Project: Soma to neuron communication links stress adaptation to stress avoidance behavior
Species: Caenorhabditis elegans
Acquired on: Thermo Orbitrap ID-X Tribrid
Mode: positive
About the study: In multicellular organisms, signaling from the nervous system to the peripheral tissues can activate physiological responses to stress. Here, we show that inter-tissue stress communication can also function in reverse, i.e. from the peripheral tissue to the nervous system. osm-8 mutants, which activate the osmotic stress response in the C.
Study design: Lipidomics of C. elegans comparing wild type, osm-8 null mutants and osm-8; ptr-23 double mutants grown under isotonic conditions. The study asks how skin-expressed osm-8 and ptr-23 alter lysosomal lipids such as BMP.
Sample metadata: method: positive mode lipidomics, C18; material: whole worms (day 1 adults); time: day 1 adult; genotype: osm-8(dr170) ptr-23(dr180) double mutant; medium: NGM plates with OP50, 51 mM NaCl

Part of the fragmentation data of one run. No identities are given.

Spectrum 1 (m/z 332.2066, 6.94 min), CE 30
- ++++ [>60%]: 76.267, 88.112, 96.549, 117.003, 131.604

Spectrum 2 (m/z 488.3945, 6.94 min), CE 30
- ++++ [>60%]: 88.112, 379.437

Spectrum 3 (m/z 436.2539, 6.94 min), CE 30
- ++++ [>60%]: 149.023
- +++ [25-60%]: 167.034
- ++ [5-25%]: 69.712, 71.085, 116.812, 153.604, 319.468

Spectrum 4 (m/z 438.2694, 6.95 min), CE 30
- ++++ [>60%]: 80.025, 133.086, 310.887, 369.440
- +++ [25-60%]: 87.038, 172.047, 265.151

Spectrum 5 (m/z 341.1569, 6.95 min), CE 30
- ++++ [>60%]: 128.641, 336.372

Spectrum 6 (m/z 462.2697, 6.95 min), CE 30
- ++++ [>60%]: 55.221, 59.922, 66.491, 88.112, 102.127, 143.416, 266.391

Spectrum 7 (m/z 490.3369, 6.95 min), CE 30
- ++++ [>60%]: 59.060, 88.112, 99.045
- +++ [25-60%]: 69.941, 198.074

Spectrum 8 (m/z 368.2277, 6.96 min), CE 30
- ++++ [>60%]: 70.065, 94.130, 178.799, 210.050

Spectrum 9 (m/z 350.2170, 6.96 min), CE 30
- ++++ [>60%]: 80.254, 133.086, 273.884

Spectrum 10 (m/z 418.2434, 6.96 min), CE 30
- ++++ [>60%]: 88.112
- +++ [25-60%]: 50.775, 73.496, 79.687, 105.127, 143.402

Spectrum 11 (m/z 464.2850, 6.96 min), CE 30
- ++++ [>60%]: 53.585, 54.081, 57.170, 64.836, 167.586

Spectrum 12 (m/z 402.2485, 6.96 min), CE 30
- ++++ [>60%]: 88.112, 102.128
- +++ [25-60%]: 63.891, 77.195, 97.505, 112.536, 146.561, 156.394, 162.305, 276.650

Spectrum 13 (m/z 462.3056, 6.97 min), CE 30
- ++++ [>60%]: 88.112, 161.550
- +++ [25-60%]: 51.766, 147.694, 168.241, 428.399

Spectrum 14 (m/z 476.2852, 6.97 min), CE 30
- ++++ [>60%]: 56.849, 59.060, 64.552, 98.526, 115.338, 165.821, 339.418

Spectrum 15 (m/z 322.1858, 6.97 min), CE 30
- ++++ [>60%]: 220.915, 235.235, 242.300, 274.280

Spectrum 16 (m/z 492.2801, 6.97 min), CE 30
- ++++ [>60%]: 88.112, 102.127, 249.027, 401.927, 402.761, 402.837

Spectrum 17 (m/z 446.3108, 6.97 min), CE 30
- ++++ [>60%]: 386.341
- +++ [25-60%]: 88.112
- ++ [5-25%]: 86.096, 309.111

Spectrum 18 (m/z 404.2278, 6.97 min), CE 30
- ++++ [>60%]: 88.112
- +++ [25-60%]: 76.884, 89.099, 274.136

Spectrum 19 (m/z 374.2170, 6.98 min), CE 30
- ++++ [>60%]: 88.112
- +++ [25-60%]: 107.040, 244.762, 246.081

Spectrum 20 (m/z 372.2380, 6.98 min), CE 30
- ++++ [>60%]: 88.112
- +++ [25-60%]: 58.204, 68.672, 71.417, 71.798, 85.976, 135.522, 149.128

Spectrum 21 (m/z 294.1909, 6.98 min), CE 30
- ++++ [>60%]: 90.521, 149.396

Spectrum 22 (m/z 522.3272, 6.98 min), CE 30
- ++++ [>60%]: 60.644, 78.232, 78.837, 202.108, 241.959, 340.365

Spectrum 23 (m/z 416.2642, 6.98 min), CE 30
- ++++ [>60%]: 123.080, 157.827, 216.146, 216.173

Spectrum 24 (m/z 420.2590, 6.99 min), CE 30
- ++++ [>60%]: 50.243, 101.809, 122.854, 137.212, 138.600, 165.938

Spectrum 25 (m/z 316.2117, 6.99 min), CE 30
- ++++ [>60%]: 52.981, 63.020, 216.125, 316.214

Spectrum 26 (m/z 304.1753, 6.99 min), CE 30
- ++++ [>60%]: 92.245, 149.311, 203.754

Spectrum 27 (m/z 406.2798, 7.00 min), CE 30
- ++++ [>60%]: 57.042, 84.916, 351.362, 352.893

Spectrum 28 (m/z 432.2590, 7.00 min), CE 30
- ++++ [>60%]: 88.112
- +++ [25-60%]: 99.044, 165.106, 294.694, 310.855, 424.859

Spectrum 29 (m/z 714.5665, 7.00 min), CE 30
- ++++ [>60%]: 184.073
- + [<5%]: 86.096

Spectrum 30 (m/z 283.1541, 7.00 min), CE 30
- ++++ [>60%]: 71.547, 84.141, 89.060, 283.150

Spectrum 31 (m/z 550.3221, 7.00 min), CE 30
- ++++ [>60%]: 212.153, 226.154, 231.485, 432.660

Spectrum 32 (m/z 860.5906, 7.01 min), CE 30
- ++++ [>60%]: 184.073
- ++ [5-25%]: 802.536

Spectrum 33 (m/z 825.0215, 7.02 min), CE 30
- ++++ [>60%]: 146.982, 641.454
- +++ [25-60%]: 642.457
- ++ [5-25%]: 184.073, 619.472, 765.446, 766.449
- + [<5%]: 91.054, 93.070, 185.077, 335.257, 463.223, 487.223, 620.476

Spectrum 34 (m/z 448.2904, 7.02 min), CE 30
- ++++ [>60%]: 88.112
- +++ [25-60%]: 90.864, 91.909, 234.214

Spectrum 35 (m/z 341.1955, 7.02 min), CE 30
- ++++ [>60%]: 100.112, 116.634, 148.860, 262.487
- +++ [25-60%]: 120.473

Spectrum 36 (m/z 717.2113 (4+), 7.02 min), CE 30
- ++++ [>60%]: 717.208
- +++ [25-60%]: 216.124, 391.742
- ++ [5-25%]: 857.199, 859.555, 2370.385, 2682.972

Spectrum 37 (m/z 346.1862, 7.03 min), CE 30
- ++++ [>60%]: 148.976, 166.044, 218.918, 272.021

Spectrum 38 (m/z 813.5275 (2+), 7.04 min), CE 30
- ++++ [>60%]: 184.073
- ++ [5-25%]: 185.077, 641.453
- + [<5%]: 500.314, 524.316, 630.459, 642.456, 765.454, 824.525, 825.517

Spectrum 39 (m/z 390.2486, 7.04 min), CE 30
- ++++ [>60%]: 149.023
- ++ [5-25%]: 115.875, 137.939, 145.052, 151.974, 229.867, 381.288

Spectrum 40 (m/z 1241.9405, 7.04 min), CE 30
- ++++ [>60%]: 184.073
- ++ [5-25%]: 802.541
- + [<5%]: 643.450

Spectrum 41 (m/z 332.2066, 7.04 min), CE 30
- ++++ [>60%]: 66.760, 67.886, 84.409, 155.735, 169.085
- +++ [25-60%]: 67.906

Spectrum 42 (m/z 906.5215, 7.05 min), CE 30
- ++++ [>60%]: 641.454
- +++ [25-60%]: 146.982, 184.074, 765.447, 824.521
- ++ [5-25%]: 545.037, 848.630

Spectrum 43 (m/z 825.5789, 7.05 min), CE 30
- ++++ [>60%]: 642.457
- +++ [25-60%]: 146.982, 184.073
- ++ [5-25%]: 620.475, 641.454, 643.461, 766.450
- + [<5%]: 93.070, 147.985, 185.077, 335.257, 765.445, 767.454

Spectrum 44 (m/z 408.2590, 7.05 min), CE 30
- ++++ [>60%]: 50.441, 62.425, 66.107, 66.112, 66.140, 82.564, 132.779, 310.668, 330.928

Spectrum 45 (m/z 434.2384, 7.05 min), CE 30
- ++++ [>60%]: 88.112, 123.116, 349.923, 405.879

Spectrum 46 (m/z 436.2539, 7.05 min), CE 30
- ++++ [>60%]: 149.023
- +++ [25-60%]: 51.060, 128.921, 169.054, 222.831, 379.909

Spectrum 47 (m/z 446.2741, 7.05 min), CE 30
- ++++ [>60%]: 57.424, 92.489, 93.372, 165.555, 167.027, 196.562, 228.314, 343.885

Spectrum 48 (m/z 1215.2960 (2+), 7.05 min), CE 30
- ++++ [>60%]: 184.073
- +++ [25-60%]: 641.456
- ++ [5-25%]: 185.076, 230.453, 248.627, 500.318, 524.311, 525.312, 642.460, 765.452, 766.447, 802.533, 803.538, 804.555, 824.520, 825.516
- + [<5%]: 487.540, 1455.831

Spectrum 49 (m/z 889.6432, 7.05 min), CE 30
- ++++ [>60%]: 184.073
- ++ [5-25%]: 114.506, 221.674, 455.549, 494.270

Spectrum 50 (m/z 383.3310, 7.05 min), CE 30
- ++++ [>60%]: 383.331
- +++ [25-60%]: 50.396

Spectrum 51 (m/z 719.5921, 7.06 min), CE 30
- ++++ [>60%]: 414.306
- +++ [25-60%]: 139.979, 514.045, 660.318

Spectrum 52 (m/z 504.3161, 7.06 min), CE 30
- ++++ [>60%]: 88.112, 100.854, 113.994, 231.798

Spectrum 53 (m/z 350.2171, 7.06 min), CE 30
- ++++ [>60%]: 52.954, 67.178, 68.151, 105.626, 126.589, 129.663

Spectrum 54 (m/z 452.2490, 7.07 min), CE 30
- ++++ [>60%]: 60.845, 78.592, 79.177, 93.272, 107.746, 128.751

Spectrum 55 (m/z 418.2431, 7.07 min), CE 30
- ++++ [>60%]: 73.104, 88.112, 190.773, 222.004

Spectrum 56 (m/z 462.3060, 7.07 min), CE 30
- ++++ [>60%]: 50.036, 221.237, 274.081, 283.012, 337.064

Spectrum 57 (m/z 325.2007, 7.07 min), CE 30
- ++++ [>60%]: 189.877, 251.196, 265.978, 314.321

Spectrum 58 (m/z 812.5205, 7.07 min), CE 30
- ++++ [>60%]: 184.073
- ++ [5-25%]: 86.096, 146.981, 629.456
- + [<5%]: 185.076, 524.312

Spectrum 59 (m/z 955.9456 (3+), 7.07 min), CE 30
- ++++ [>60%]: 955.949
- +++ [25-60%]: 216.123
- ++ [5-25%]: 202.107, 284.184, 285.182, 298.202, 367.261, 485.288, 617.912, 768.462, 816.501, 884.239, 884.571, 1051.638, 1284.785, 1285.325
- + [<5%]: 1001.647, 2213.494

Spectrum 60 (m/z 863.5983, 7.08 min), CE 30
- ++++ [>60%]: 184.073
- ++ [5-25%]: 192.134, 687.070, 709.013

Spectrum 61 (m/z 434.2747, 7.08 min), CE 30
- ++++ [>60%]: 54.402, 81.242, 107.719, 147.245, 166.587, 290.270

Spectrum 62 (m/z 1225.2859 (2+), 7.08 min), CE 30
- ++++ [>60%]: 641.454, 642.461
- +++ [25-60%]: 765.436, 766.453, 824.519, 825.518
- ++ [5-25%]: 176.748, 184.073, 500.308, 643.463, 702.128, 767.450, 826.520, 973.050

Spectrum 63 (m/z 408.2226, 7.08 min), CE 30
- ++++ [>60%]: 52.263, 71.563, 108.227, 133.409, 205.983, 239.005, 385.935

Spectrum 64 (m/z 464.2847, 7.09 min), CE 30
- ++++ [>60%]: 102.129, 141.087, 166.908, 200.078

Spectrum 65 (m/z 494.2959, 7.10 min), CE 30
- ++++ [>60%]: 79.216, 80.386, 90.314, 94.977, 105.242, 143.638, 226.118, 228.306, 303.639

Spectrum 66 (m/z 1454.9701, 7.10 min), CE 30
- ++++ [>60%]: 184.073
- ++ [5-25%]: 201.025, 365.432, 431.741

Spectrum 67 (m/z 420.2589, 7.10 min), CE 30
- ++++ [>60%]: 55.767, 73.091, 74.809, 99.294, 101.318, 144.587, 283.250, 322.299

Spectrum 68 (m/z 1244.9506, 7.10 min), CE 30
- ++++ [>60%]: 184.073
- +++ [25-60%]: 185.078
- ++ [5-25%]: 160.833

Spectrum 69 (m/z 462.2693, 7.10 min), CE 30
- ++++ [>60%]: 52.918, 88.112, 208.173, 402.252

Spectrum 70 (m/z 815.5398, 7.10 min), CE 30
- ++++ [>60%]: 184.073
- ++ [5-25%]: 86.096, 185.078
- + [<5%]: 97.670, 212.570

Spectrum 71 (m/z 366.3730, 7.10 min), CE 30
- ++++ [>60%]: 366.376
- +++ [25-60%]: 284.296
- ++ [5-25%]: 96.049, 119.941

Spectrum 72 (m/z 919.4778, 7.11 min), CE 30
- ++++ [>60%]: 184.073
- ++ [5-25%]: 300.014, 301.013, 358.047, 500.308, 513.117, 524.314
- + [<5%]: 208.913, 409.360, 740.077

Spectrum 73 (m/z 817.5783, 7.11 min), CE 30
- ++++ [>60%]: 184.073
- ++ [5-25%]: 86.096, 101.075, 361.948

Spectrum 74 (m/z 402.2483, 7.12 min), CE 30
- ++++ [>60%]: 88.112, 102.128
- +++ [25-60%]: 64.906, 66.095, 297.729
